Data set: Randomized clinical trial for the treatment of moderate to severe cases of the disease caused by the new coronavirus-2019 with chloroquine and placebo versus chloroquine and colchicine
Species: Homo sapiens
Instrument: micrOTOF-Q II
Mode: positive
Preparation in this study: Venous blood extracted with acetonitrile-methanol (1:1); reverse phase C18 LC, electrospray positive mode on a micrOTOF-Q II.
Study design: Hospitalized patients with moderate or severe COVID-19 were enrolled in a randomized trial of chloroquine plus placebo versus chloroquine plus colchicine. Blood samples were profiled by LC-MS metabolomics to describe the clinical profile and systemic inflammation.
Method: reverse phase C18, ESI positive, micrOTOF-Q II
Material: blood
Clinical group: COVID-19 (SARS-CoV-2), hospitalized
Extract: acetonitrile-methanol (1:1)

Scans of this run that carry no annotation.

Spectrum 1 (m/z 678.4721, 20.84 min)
strong (>30%): 678.474
medium (5-30%): 124.996 184.071
weak (<5%): 279.090 371.120 429.245 451.105 477.356 496.327 529.377 532.271 594.073 619.405 626.420 661.414 675.317 675.593 676.418

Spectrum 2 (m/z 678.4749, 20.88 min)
strong (>30%): 678.472
medium (5-30%): 98.982 124.989
weak (<5%): 86.090 104.108 109.083 113.056 261.139 313.261 437.893 438.328 479.231 522.875 531.219 535.515 607.378 675.563 676.519

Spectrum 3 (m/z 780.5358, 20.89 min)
strong (>30%): 780.529
medium (5-30%): 95.079 104.098 125.000 184.080 361.261 365.975 388.270 405.298 420.336 433.312 641.589 721.742
weak (<5%): 86.090 336.310 465.074 576.486 721.486

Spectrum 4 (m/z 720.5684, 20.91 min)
strong (>30%): 718.504 720.562
medium (5-30%): 124.999 184.068 359.258 717.561
weak (<5%): 86.103 104.103 266.274 344.185 360.258 361.240 640.933 657.797 699.545 716.556 718.251 718.846

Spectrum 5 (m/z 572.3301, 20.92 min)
strong (>30%): 572.338
medium (5-30%): 105.122 124.992 184.114 281.054 287.112 319.183 335.170 365.366 371.242 382.159 394.110 397.287 444.145 486.226 488.219 551.470 553.437

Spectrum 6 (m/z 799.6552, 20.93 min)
strong (>30%): 124.989 184.069 258.023 380.988 465.187 478.354 547.255 579.413 666.824 667.553 671.423 716.427 726.970 758.536 766.343 781.728 784.656 786.212

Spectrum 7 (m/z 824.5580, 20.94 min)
strong (>30%): 98.976 292.305 335.256 393.139 441.163 444.268 478.325 513.212 518.375 646.490 697.458 767.481 769.476 786.575 787.571 808.577 810.517 820.476

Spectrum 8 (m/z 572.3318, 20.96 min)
strong (>30%): 124.997 572.338
medium (5-30%): 103.074 104.103 184.075 199.149 303.322 327.094 339.274 345.240 371.221 372.233 382.166 387.254 397.281 415.245 467.250 570.409

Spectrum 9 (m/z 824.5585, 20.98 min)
strong (>30%): 824.560
medium (5-30%): 98.981 104.103 146.983 285.962 304.272 305.981 324.998 363.996 497.469 549.453 550.335 550.488 651.353 742.561 769.474 807.554 808.536

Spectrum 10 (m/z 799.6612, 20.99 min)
strong (>30%): 115.036 124.994 184.097 287.103 325.009 341.242 383.174 389.820 414.241 491.387 559.269 620.566 627.537 750.341 755.531 766.502 783.703 784.722

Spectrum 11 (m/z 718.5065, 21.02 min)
strong (>30%): 718.512
medium (5-30%): 124.997 184.069 715.570 716.554
weak (<5%): 104.098 105.108 321.157 359.251 401.133 437.397 440.053 463.325 545.282 578.393 599.054 620.410 706.647

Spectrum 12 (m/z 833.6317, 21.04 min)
strong (>30%): 95.085 107.077 651.541 712.572 775.548 776.551 833.642
medium (5-30%): 283.993 327.201 342.301 353.222 380.341 391.353 473.183 492.463 653.620 787.618 830.739

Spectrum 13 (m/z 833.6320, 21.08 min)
strong (>30%): 104.105 110.018 184.071 313.285 314.307 327.020 480.352 488.489 528.305 575.500 576.496 620.394 631.540 651.539 678.453 720.856 777.390 825.867

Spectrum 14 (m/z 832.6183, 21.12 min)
strong (>30%): 111.115 128.100 184.061 264.248 349.988 436.967 502.334 575.477 630.542 650.579 651.547 678.506 772.388 776.642 782.392 787.584 815.600 816.593

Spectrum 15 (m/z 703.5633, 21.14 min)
strong (>30%): 125.000 313.304 503.312 561.484 562.531 685.484 700.533 701.528
medium (5-30%): 311.267 393.240 425.321 499.170 561.646 573.021 639.492 645.372 684.509 686.403

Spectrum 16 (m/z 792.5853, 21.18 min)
strong (>30%): 792.585
medium (5-30%): 184.075 651.551 653.553 654.547 702.666
weak (<5%): 97.062 98.973 121.141 271.971 308.282 354.387 358.293 596.194 625.505 647.088 776.513 778.360

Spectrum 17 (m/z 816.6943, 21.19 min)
strong (>30%): 104.100 124.998 184.071
medium (5-30%): 98.982 283.260 367.331 401.333 480.223 650.569 656.424 677.551 759.788 760.562 785.641 801.614 808.574 809.622 811.285

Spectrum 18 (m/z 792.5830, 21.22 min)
strong (>30%): 792.583
medium (5-30%): 98.984 104.115 651.532 652.551 653.571 654.565
weak (<5%): 109.093 131.087 184.088 314.077 363.286 414.185 442.334 482.361 506.324 526.329 749.541

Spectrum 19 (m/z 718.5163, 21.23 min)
strong (>30%): 124.994 184.076 715.560 716.530
medium (5-30%): 86.093 104.104 136.079 266.295 478.469 480.323 499.357 503.306 509.112 550.332 567.807 574.474 576.533 716.932

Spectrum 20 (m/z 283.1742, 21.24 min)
strong (>30%): 113.297 121.198 133.066 236.414 257.090
medium (5-30%): 90.877

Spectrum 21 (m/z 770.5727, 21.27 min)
strong (>30%): 626.507 629.548 630.544 768.574 770.570
medium (5-30%): 184.067 258.156 598.444 625.494 627.517 628.523 631.549 711.541 720.448 767.544
weak (<5%): 102.088 108.080 733.550

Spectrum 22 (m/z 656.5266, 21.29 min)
strong (>30%): 517.390 518.383 639.489 656.534
medium (5-30%): 111.092 124.997 128.057 133.106 195.995 279.158 284.191 311.265 415.245 515.341 606.403 640.408 641.428 642.449

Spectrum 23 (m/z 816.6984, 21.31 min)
strong (>30%): 124.996 816.702
medium (5-30%): 126.000 163.181 184.078 341.288 385.181 434.168 436.474 505.413 557.429 605.344 625.588 700.739 773.378 800.581 807.548 811.646

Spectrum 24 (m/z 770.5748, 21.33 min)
strong (>30%): 629.544 630.540 768.579 770.570
medium (5-30%): 118.066 129.083 146.988 184.075 341.310 595.452 625.495 626.502 627.529 628.535 629.727 631.584 710.499 767.520

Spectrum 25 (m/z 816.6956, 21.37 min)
strong (>30%): 816.703
medium (5-30%): 98.977 105.076 284.060 318.059 369.035 491.273 547.070 551.301 575.482 609.588 632.527 635.595 719.592 782.573 784.590 786.592 801.632

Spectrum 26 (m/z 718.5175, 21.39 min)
strong (>30%): 716.488 718.514
medium (5-30%): 104.104 124.999 184.081 715.555
weak (<5%): 109.096 133.076 257.218 366.086 369.341 418.282 445.065 469.168 478.327 526.244 563.959 714.234

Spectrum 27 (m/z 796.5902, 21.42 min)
strong (>30%): 796.594
medium (5-30%): 104.104 124.997 184.065 786.576
weak (<5%): 98.989 262.249 279.258 312.265 327.279 409.354 537.359 689.341 737.365 739.490 782.644 784.619 793.560

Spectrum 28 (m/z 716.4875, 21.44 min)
strong (>30%): 716.485
medium (5-30%): 125.001 184.077
weak (<5%): 104.102 117.068 283.263 313.995 362.151 375.452 442.316 450.312 452.233 524.394 565.535 573.491 712.749 713.559 714.431

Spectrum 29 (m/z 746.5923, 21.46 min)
strong (>30%): 746.591
medium (5-30%): 124.998 184.074 744.550
weak (<5%): 98.980 104.105 125.998 134.082 327.218 359.247 441.295 561.348 603.540 604.551 728.566 743.496 743.614 743.757

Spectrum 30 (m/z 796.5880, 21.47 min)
strong (>30%): 796.592
medium (5-30%): 104.106 125.007 628.520 784.588 786.603 787.613
weak (<5%): 119.083 262.267 380.148 426.213 474.694 639.458 658.587 748.543 749.488 781.650 785.578
